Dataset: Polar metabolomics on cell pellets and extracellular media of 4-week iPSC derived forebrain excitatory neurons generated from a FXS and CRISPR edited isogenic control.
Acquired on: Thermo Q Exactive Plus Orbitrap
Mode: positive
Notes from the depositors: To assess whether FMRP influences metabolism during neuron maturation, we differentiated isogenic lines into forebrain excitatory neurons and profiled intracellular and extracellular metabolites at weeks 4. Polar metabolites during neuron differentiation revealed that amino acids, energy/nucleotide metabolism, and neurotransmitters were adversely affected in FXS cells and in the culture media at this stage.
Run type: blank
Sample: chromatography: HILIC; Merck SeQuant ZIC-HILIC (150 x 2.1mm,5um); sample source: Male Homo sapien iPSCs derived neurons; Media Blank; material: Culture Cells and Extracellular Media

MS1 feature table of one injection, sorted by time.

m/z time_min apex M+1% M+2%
137.090 2.71 1.1e5 - -
196.108 2.71 8.8e4 - -
83.025 2.71 5.4e4 - -
104.107 2.73 7.9e5 - -
139.087 2.73 3.2e5 - -
153.077 2.73 2.8e5 - -
174.055 2.73 1.7e5 - -
205.108 2.73 1.3e5 - -
134.118 2.73 6.4e4 - -
86.072 2.73 6.2e4 - -
136.112 2.73 5.3e4 - -
171.077 2.73 5.3e4 - -
140.126 2.73 4.7e4 - -
179.126 2.75 2.9e5 - -
138.091 2.75 2.2e5 - -
466.047 2.75 6.8e4 - -
865.141 2.75 5.8e4 - -
119.061 2.75 4.8e4 - -
339.264 2.75 4.6e4 - -
183.113 2.78 7.1e4 - -
187.116 2.78 6.7e4 - -
150.128 2.80 6.2e4 - -
112.040 2.80 5.9e4 - -
150.091 2.80 4.6e4 - -
217.119 2.80 4.6e4 - -
186.088 2.80 4.1e4 - -
100.076 2.83 5.4e5 - -
110.060 2.83 1.9e5 - -
234.135 2.83 6.3e4 - -
338.145 2.83 4.7e4 - -
132.044 2.85 2.2e5 - -
168.123 2.85 1.4e5 - -
180.138 2.85 7.6e4 - -
131.163 2.87 2.2e5 - -
161.082 2.87 1.7e5 - -
147.055 2.87 1.0e5 - -
133.076 2.87 8.0e4 - -
186.113 2.90 6.4e5 - -
128.954 2.90 4.5e5 - -
158.060 2.90 2.2e5 - -
